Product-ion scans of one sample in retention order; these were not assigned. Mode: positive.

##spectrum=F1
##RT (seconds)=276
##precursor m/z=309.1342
103.0712  250
115.1103  143
140.0356  257
157.0948  257
175.1323  322
192.0713  231
194.9127  345
207.8876  459
211.1745  267
229.0895  270
245.1475  283
245.8663  111
253.0684  179
262.9146  329
263.8837  423
273.8896  107
276.9572  267
281.0794  247
292.9256  140
309.1317  999

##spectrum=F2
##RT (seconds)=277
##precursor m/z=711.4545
89.0623  60
117.0919  117
118.0968  44
131.1043  43
147.0986  53
177.1098  114
180.1216  46
184.0685  57
209.1546  54
211.1491  47
223.1545  52
231.0637  53
380.2327  48
438.8611  45
451.2292  45
525.4150  51
577.4557  48
628.7407  44
709.4123  55
709.6235  53
709.9415  120
711.4506  999

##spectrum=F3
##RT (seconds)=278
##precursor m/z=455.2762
87.0838  29
99.0797  30
103.0767  138
117.0899  108
120.1041  31
136.0787  47
160.0880  34
165.1026  40
209.1326  62
213.1038  40
278.1812  29
315.1801  68
321.8397  30
348.7973  42
363.3326  31
369.8738  28
427.3540  30
433.2381  34
452.7621  53
453.2741  44
453.7630  45
455.2737  999

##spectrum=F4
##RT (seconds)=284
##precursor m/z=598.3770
87.0429  329
103.0751  999
117.0913  385
121.0896  174
133.0893  205
147.0998  681
148.1040  172
161.1191  309
205.1213  169
213.1104  237
303.8385  198
327.1989  160
391.2297  164
403.2231  239
424.8272  203
464.3867  176
476.3152  187
489.4196  184
507.7950  169
549.3265  160
595.8543  208
596.3286  155

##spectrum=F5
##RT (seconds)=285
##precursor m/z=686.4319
103.0756  999
117.0900  988
129.1114  310
131.1050  339
133.0853  669
133.1202  441
147.1029  817
161.1193  979
163.0429  364
165.1094  279
195.1262  293
221.1387  472
224.1590  319
253.1689  452
275.1925  310
309.2215  305
331.1684  279
359.2103  305
418.9247  296
616.8671  282
684.0558  285
684.3541  538

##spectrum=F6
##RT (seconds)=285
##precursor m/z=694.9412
85.0643  435
87.0468  569
103.0744  536
113.0603  483
133.0858  607
147.1046  545
176.1488  545
177.1129  516
191.1364  387
205.1468  392
219.1278  459
251.1290  531
265.1632  545
388.8544  492
528.3502  416
574.8652  507
575.0272  502
580.3760  402
597.2968  440
680.9034  426
692.4602  880
692.9658  999

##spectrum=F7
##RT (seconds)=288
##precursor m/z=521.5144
89.0565  267
95.0114  186
103.0766  303
134.0892  279
177.1143  229
233.9639  174
242.8162  231
276.1505  218
310.1841  188
313.7910  197
343.1980  174
360.8699  169
408.9437  182
419.3434  195
449.8260  169
481.4890  226
498.5071  425
501.3783  176
503.3310  186
507.5004  999
516.5037  330
519.3311  610

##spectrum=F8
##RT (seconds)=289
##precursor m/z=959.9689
129.0503  171
433.1572  171
441.9752  169
522.4924  119
569.7661  123
578.0274  171
579.1846  231
605.3478  194
612.7853  229
622.7714  167
639.1824  144
725.9651  160
803.0350  187
825.1923  144
833.5829  220
872.2816  171
885.8130  137
943.1074  160
946.5782  121
957.1307  197
957.9977  361
959.9607  999

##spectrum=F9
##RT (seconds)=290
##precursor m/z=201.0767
117.0931  89
120.9549  94
135.1279  24
159.9707  88
167.0730  81
183.9803  157
201.0750  999

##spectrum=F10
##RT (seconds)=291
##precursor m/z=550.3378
89.0574  16
93.0706  17
101.0602  21
103.0753  160
117.0912  76
118.0930  30
131.1078  15
133.0858  70
147.1028  78
177.1104  29
191.1310  16
205.1466  41
209.1241  19
239.1464  20
260.1599  22
321.1406  14
329.1862  23
465.2932  15
547.3189  48
547.8505  84
548.3559  106
550.3325  999

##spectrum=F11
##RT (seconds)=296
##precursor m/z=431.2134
133.0640  999
133.0884  201
134.0682  180
147.1075  128
166.0932  114
191.1223  90
218.1219  91
265.1693  87
273.0856  79
279.1299  77
283.1844  76
291.9093  63
297.1396  543
298.1360  72
298.8405  68
307.1379  90
310.9069  110
334.8810  80
349.1497  69
369.8324  70
390.8944  64
397.2226  81

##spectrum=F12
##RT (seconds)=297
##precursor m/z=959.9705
202.0590  166
261.0237  171
283.0778  162
333.1873  168
367.1719  195
383.1454  221
491.8272  257
497.1052  151
654.7921  233
717.3914  155
737.3268  213
742.5692  197
771.1918  175
796.0948  215
834.7048  188
849.7334  166
869.9820  173
887.9568  215
910.8666  153
957.0527  155
957.9992  197
959.9756  999

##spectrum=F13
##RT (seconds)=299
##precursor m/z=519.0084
129.0896  189
165.0894  194
167.0220  185
268.9201  210
283.1763  175
309.1686  178
347.8930  221
376.4428  275
404.2258  185
453.9492  404
498.1238  208
498.4897  740
498.6609  261
498.9867  185
499.5100  228
500.5857  275
505.1891  212
507.5002  999
508.0094  810
509.9977  261
516.4938  411
517.3232  464

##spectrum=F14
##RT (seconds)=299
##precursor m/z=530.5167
95.0913  419
124.1095  438
133.0862  585
215.0227  404
262.9199  428
303.8247  409
333.8033  490
341.2203  519
363.2191  523
432.9454  471
459.7933  557
465.1321  471
469.2751  395
479.7364  495
498.5983  409
507.4973  999
507.9993  747
509.9944  557
511.9842  461
516.5021  433
517.9055  400
528.3220  999

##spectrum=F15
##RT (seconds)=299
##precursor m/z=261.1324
195.9014  35
205.0857  28
216.0528  25
226.2516  31
243.1373  29
245.0741  26
261.1312  999

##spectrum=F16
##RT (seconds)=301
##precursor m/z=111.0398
74.9809  352
88.0225  999
92.9518  297

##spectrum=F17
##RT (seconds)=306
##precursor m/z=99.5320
79.0208  999
97.0307  695

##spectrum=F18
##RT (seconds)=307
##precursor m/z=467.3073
87.0813  183
103.0760  999
117.0907  702
147.1026  207
161.1187  234
172.1087  104
177.1146  231
180.1051  102
209.1234  120
238.1501  256
286.8737  100
287.0626  109
372.8641  102
393.7427  120
394.9974  107
401.2293  120
418.2654  99
429.9340  100
432.8372  109
453.4592  119
464.8643  143
465.2780  186

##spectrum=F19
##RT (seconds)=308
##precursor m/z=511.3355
89.0591  368
103.0754  999
117.0914  263
133.0919  271
147.1014  292
161.1189  327
175.1301  339
176.1350  232
177.1096  408
219.1622  246
222.1400  275
255.8798  254
266.8508  242
346.2443  225
385.2309  223
403.2304  277
451.9825  314
498.4984  370
498.9994  420
507.5046  660
507.9988  362
511.3430  234

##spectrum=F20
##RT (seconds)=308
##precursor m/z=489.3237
81.0692  166
89.0648  263
103.0761  999
117.0895  999
133.0838  240
147.1006  477
161.1198  255
169.1194  168
191.1281  407
199.0988  175
233.0689  199
237.1921  183
260.1592  181
320.9839  160
377.2142  163
390.3605  166
424.8431  170
437.9086  162
466.3073  163
472.2497  189
477.2598  208
489.3289  162

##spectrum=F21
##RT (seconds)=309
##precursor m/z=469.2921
89.0622  600
103.0752  999
105.0916  511
109.1013  439
131.1026  623
131.1339  453
147.0999  448
180.1019  565
187.1130  511
190.0902  560
238.1549  627
293.8174  435
360.1962  520
369.2162  556
373.2161  542
377.2177  439
445.1780  511
457.4791  439
466.2736  802
466.7723  466
466.8791  511
466.9950  435

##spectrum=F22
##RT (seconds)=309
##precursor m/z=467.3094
103.0827  876
147.1048  646
177.1091  846
217.1187  607
218.1436  661
219.1634  692
233.0712  592
249.1555  823
267.1765  569
293.8976  592
297.1534  776
314.8455  784
337.8596  569
345.1791  738
350.8857  553
359.8867  830
374.8226  930
377.2354  707
387.2287  999
397.1676  561
401.0075  738
465.2801  869

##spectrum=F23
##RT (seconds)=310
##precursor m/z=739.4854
89.0606  25
103.0762  58
104.0795  30
117.0883  33
119.0831  24
133.1049  23
147.1017  33
216.1103  28
232.1412  30
291.1727  26
375.6744  31
437.1949  26
473.3370  23
473.4095  26
526.6986  28
599.6400  27
602.0098  30
615.4045  25
652.8818  33
736.9718  24
737.9545  32
739.4805  999

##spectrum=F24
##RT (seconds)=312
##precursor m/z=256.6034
107.0852  214
125.0967  151
135.0794  229
141.0409  212
147.0445  222
154.0453  185
155.0103  166
169.0504  285
177.0118  183
177.0859  176
178.0546  409
179.0807  202
195.0473  229
195.1430  204
203.0220  141
227.2162  266
228.0976  195
235.0649  216
236.0927  592
245.0915  999
245.2467  220
254.0967  189

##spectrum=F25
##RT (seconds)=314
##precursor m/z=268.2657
121.0992  21
154.0704  12
157.1239  45
215.0583  20
227.2105  58
247.8530  17
268.2631  999

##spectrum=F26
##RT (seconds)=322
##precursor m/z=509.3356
87.0465  525
89.0606  939
103.0760  899
117.0896  549
133.0846  827
145.0923  329
147.1044  999
169.1138  362
177.1090  688
191.1290  429
201.1322  347
205.1610  338
269.0941  413
420.8643  380
435.8328  371
451.5017  341
458.8978  329
499.0070  344
506.3256  350
506.9696  507
507.5002  836
507.7780  341

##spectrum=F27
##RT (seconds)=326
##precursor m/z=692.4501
89.0604  240
103.0769  682
117.0905  999
133.0865  135
147.1017  424
161.1189  563
175.1317  194
177.1122  439
191.1314  170
238.1516  156
253.1399  129
275.1691  160
305.1371  158
332.1978  130
355.2313  142
361.8744  136
381.2462  141
391.2278  165
438.3596  129
582.3522  130
690.3884  184
690.8979  198

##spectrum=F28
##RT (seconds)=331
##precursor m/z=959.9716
140.0698  71
399.2362  86
595.9713  59
618.7559  70
646.9122  68
666.7231  74
667.6042  77
705.1954  75
756.5353  89
756.6633  100
757.9056  57
816.9850  76
820.9810  97
824.1800  59
877.2486  56
882.8211  75
903.9954  70
957.3492  78
957.4628  72
957.9523  80
958.0027  133
959.9653  999

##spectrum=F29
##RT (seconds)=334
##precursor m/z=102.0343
79.0186  285
84.9666  187
88.0248  999

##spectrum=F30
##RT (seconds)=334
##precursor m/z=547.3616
103.0755  702
117.0954  463
147.1016  444
161.1198  577
175.1337  566
176.1218  282
177.1145  534
191.1288  999
194.1231  444
205.1403  390
245.1405  241
248.0818  243
257.1700  239
277.1901  248
279.1122  243
282.1779  248
301.1791  241
357.1885  239
381.2536  235
387.2413  407
416.2106  267
547.3619  394

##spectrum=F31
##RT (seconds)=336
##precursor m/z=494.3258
89.0604  478
89.0938  177
101.0601  177
103.0769  621
117.0898  999
133.0867  449
147.1040  926
165.1021  400
171.1267  184
173.0854  241
177.1138  539
178.1181  187
182.1212  203
191.1269  670
205.1475  260
263.1880  251
299.1713  226
326.1787  175
328.6847  258
397.8506  216
421.2295  248
476.0911  177

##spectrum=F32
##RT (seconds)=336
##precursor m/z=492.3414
75.0456  240
87.0802  187
89.0625  370
99.0792  187
103.0766  999
117.0923  944
133.0855  739
147.1033  247
161.1226  251
177.1119  411
191.1273  417
227.7970  240
246.1225  180
249.1692  186
254.9363  184
289.1645  300
294.2051  182
329.8331  186
378.2209  195
404.2379  240
477.2975  175
489.3001  175

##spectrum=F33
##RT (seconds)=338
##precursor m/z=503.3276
81.0349  41
89.0600  40
103.0730  94
117.0929  51
117.1482  45
133.0864  112
133.1048  43
147.1099  46
168.1071  43
175.1315  66
184.1102  46
199.1818  43
259.1581  50
281.8701  51
332.8884  47
361.3623  47
390.4295  45
435.1861  43
442.4852  46
481.3102  50
501.2891  56
503.3208  999

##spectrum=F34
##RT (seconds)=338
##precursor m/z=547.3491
103.0810  42
103.0983  49
135.0035  33
199.1672  44
231.1598  33
237.0536  30
277.1829  50
312.2128  37
323.2129  31
338.1078  39
347.1750  30
381.0630  34
387.1279  32
392.1727  30
426.8482  37
429.6574  30
450.9688  44
471.4861  47
478.8214  30
545.3400  110
545.3961  37
547.3471  999

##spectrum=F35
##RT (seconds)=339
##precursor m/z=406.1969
176.0486  47
177.9847  41
202.1105  43
218.1584  48
223.9304  50
272.8954  70
282.2272  37
287.1963  45
332.3583  36
344.8940  41
355.3455  46
369.2211  43
370.8847  40
388.1820  416
388.8933  56
389.1798  51
389.6534  36
390.1801  82
391.0191  74
395.0017  45
404.2813  53
406.1944  999

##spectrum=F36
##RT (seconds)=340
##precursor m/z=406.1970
89.0645  56
173.1301  40
175.9721  62
219.9964  46
225.1104  54
299.8952  42
308.8588  62
312.2205  44
313.0977  40
318.8413  36
348.2397  49
366.8564  47
368.9076  65
370.1303  42
387.8652  61
388.1772  395
388.4323  35
388.8950  69
389.1830  243
390.1785  85
400.3766  46
406.1935  999

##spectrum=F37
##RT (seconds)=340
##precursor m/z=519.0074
148.1061  238
184.0745  513
232.9227  191
253.1633  273
309.2042  193
319.1709  189
388.1853  235
390.6911  184
433.9486  178
436.8356  218
443.9716  191
485.0076  271
489.0159  202
497.2011  186
498.4842  741
499.4917  266
507.4966  373
507.5651  206
508.0030  193
508.5023  338
516.4913  342
517.3854  999

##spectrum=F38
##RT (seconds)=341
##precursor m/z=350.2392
121.1008  69
140.0379  999
141.0344  119
159.1122  65
234.8964  59
260.9149  48
264.8734  36
277.1965  34
284.8615  83
293.2067  40
322.8760  48
322.9048  27
325.0383  53
326.8700  36
327.1996  53
327.8900  43
339.3758  32
350.2360  657

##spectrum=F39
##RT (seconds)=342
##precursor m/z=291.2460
95.0802  206
109.1032  146
155.1129  104
223.0744  168
231.2133  434
235.0305  205
248.8974  112
249.9369  154
262.9240  226
270.9123  163
275.1535  122
291.2443  999

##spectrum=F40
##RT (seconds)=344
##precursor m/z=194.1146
89.0628  297
135.0451  257
158.9707  120
174.9693  131
175.9853  160
176.9767  664
194.1180  999

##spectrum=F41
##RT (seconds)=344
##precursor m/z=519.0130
89.0577  427
117.0916  764
129.0726  378
129.0971  295
131.1060  298
147.1010  590
161.1153  369
166.0914  338
221.1419  553
268.1411  404
309.1517  352
439.3055  335
442.0780  338
485.6612  283
498.4888  999
507.5081  965
508.0016  378
508.1718  309
508.5033  518
510.0126  418
515.9830  303
516.5160  338

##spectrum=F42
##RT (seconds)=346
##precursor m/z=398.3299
85.0281  155
103.0735  57
117.0869  66
133.0877  67
182.0911  82
195.0670  60
202.1155  83
218.1136  78
239.1522  101
241.1501  80
263.8723  98
265.8792  77
307.0064  57
315.2284  77
322.1095  93
342.1905  78
350.1694  98
352.9032  72
356.0516  63
359.8788  74
361.3785  71
398.3295  999

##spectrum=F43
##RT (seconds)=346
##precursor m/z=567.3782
87.0836  165
89.0613  841
103.0759  999
117.0920  308
131.1106  485
133.0860  437
158.0962  196
161.1212  233
167.1179  176
175.1302  377
195.1200  146
231.1443  163
273.7071  238
294.2016  163
330.2071  151
335.2188  181
390.3333  155
405.2514  188
451.2450  153
500.0900  175
553.9501  198
562.9783  175

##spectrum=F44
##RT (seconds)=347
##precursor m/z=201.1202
83.0865  999
86.8891  164
142.0170  536
178.0376  508
179.0351  536
181.1095  836
182.1604  709
182.9865  945
196.0450  609

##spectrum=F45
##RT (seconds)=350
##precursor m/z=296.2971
216.9050  123
250.9294  77
251.1068  66
255.1364  81
255.2271  100
263.0295  124
278.9449  66
293.9790  81
296.2949  999

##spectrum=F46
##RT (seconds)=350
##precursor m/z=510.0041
103.0733  322
117.0934  993
131.1077  503
133.0867  506
143.1082  302
147.0991  470
183.1357  332
201.1283  345
245.9406  322
248.9158  368
305.1603  388
314.8399  358
359.1793  361
359.7147  500
441.2584  309
450.2426  332
454.4966  329
480.4815  717
498.4941  795
500.4856  368
507.2978  391
507.4995  999

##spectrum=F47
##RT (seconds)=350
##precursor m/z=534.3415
89.0610  718
99.0885  612
101.0609  643
161.1171  861
191.1215  749
209.9525  562
218.0954  680
223.1442  612
227.1914  543
279.1639  562
324.2138  599
329.1778  724
359.2452  562
361.2196  555
367.1783  630
388.2331  649
391.6517  693
399.1371  537
431.2876  562
510.6978  999
531.3234  530
532.3726  730

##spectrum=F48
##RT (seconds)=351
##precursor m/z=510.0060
101.0596  307
103.0754  279
117.0902  947
133.0866  879
147.0999  285
162.1300  274
175.1328  287
194.1839  298
200.1500  276
213.1059  290
233.1508  312
248.9191  293
257.1315  301
306.1884  266
440.4265  274
451.4901  635
460.5083  266
464.3307  361
488.2132  271
499.5062  315
507.5007  999
508.0044  887

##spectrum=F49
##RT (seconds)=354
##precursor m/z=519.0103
118.0953  333
140.0677  395
143.1042  416
161.1180  500
215.8900  395
232.1715  316
233.1451  413
359.2435  423
447.7429  381
451.2849  350
454.2751  333
459.2454  489
469.6873  337
489.2408  340
498.4830  888
507.5036  746
507.9444  399
507.9957  347
510.0002  343
516.5034  659
517.2894  434
517.3368  999

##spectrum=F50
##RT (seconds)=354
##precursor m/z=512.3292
115.0754  356
117.0920  533
161.0690  327
224.1448  263
260.1640  341
267.0322  352
292.9219  427
339.9223  270
352.1900  359
365.9507  267
375.8777  441
398.8669  412
405.0088  334
409.7843  299
466.7007  427
498.2350  281
498.4850  690
501.2795  331
507.5077  473
509.8139  569
510.3627  313
512.3231  999

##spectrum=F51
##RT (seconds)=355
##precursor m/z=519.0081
111.0443  170
117.0912  183
147.1023  679
191.1267  255
199.0995  199
205.1415  183
218.1750  186
229.9292  270
267.1922  168
305.9079  207
330.8773  168
379.1603  158
416.2377  283
437.7980  179
451.4958  175
485.9742  186
502.9593  162
507.4953  563
507.9985  170
509.9999  373
516.9974  164
517.3361  999

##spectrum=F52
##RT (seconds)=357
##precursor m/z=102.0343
79.0160  121
79.9962  87
84.9667  93
88.0238  999
90.8698  67
91.0320  41

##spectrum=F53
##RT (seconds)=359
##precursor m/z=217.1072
156.0533  112
175.9780  92
185.0430  75
196.0710  68
217.1051  999

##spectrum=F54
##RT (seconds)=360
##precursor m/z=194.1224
136.0505  861
140.9104  154
151.0685  585
158.9750  901
165.0413  138
170.9557  317
173.0848  999
174.9696  739
175.9934  487
177.0029  146
192.0509  357

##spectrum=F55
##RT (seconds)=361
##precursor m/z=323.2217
295.1051  57
302.9485  123
304.1809  36
323.2209  999

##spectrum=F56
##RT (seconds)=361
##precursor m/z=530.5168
133.0907  702
135.0943  348
165.1664  354
177.1098  528
217.1463  275
267.0256  324
284.1671  266
301.0114  312
302.3219  358
309.2855  339
310.2937  296
313.2017  269
360.3053  370
418.8800  281
437.7764  318
477.8038  272
498.4873  269
507.4901  999
519.0139  324
519.5164  306
527.9930  287
528.3622  281

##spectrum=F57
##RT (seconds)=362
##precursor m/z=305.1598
107.0696  234
117.0708  124
277.0902  87
289.1003  75
296.9178  126
305.1586  999

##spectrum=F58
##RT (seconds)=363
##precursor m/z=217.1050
174.9585  97
174.9737  137
189.0400  178
193.0019  145
201.1796  87
213.0463  122
217.1040  999

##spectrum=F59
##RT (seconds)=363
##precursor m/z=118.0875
115.5021  190
118.0874  999

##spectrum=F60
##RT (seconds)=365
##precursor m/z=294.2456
101.0627  453
122.9591  707
122.9728  453
123.0569  528
123.1326  264
213.9227  999
236.9606  716
247.1313  641
249.9367  490
263.9257  971
267.9522  867
276.9385  669
283.0765  566

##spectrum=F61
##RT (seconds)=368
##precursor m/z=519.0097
85.0637  141
105.0786  176
189.0542  127
190.1231  155
207.0551  141
219.1016  151
227.2011  217
249.9377  127
250.9169  146
267.1655  125
454.9405  131
455.8617  134
489.9034  153
498.4976  263
499.0259  142
504.3385  132
507.5056  999
509.1323  172
516.3198  155
516.4017  770
517.3746  162
517.4128  311

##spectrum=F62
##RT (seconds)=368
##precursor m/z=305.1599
171.1399  89
198.0866  99
251.2375  61
251.8515  105
288.1554  62
289.2036  103
303.1527  102
305.1595  999

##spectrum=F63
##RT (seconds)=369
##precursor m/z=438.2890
95.0839  155
117.0905  132
138.1458  161
250.9470  156
261.1714  131
331.2085  124
332.8965  135
374.2102  217
376.8921  147
383.1499  215
386.9610  147
401.1654  129
402.1674  139
409.2206  190
418.8547  135
419.1781  604
419.3120  140
423.2375  252
427.2946  169
435.7834  287
436.3008  139
438.2891  999

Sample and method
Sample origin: Homo sapiens
MS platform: maXis
Material: facial skin swab
Clinical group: healthy
Extract: ethanol-water 1:1
Method: C18 reverse phase, ESI positive, maXis
Project: Shiseido skin samples
Repository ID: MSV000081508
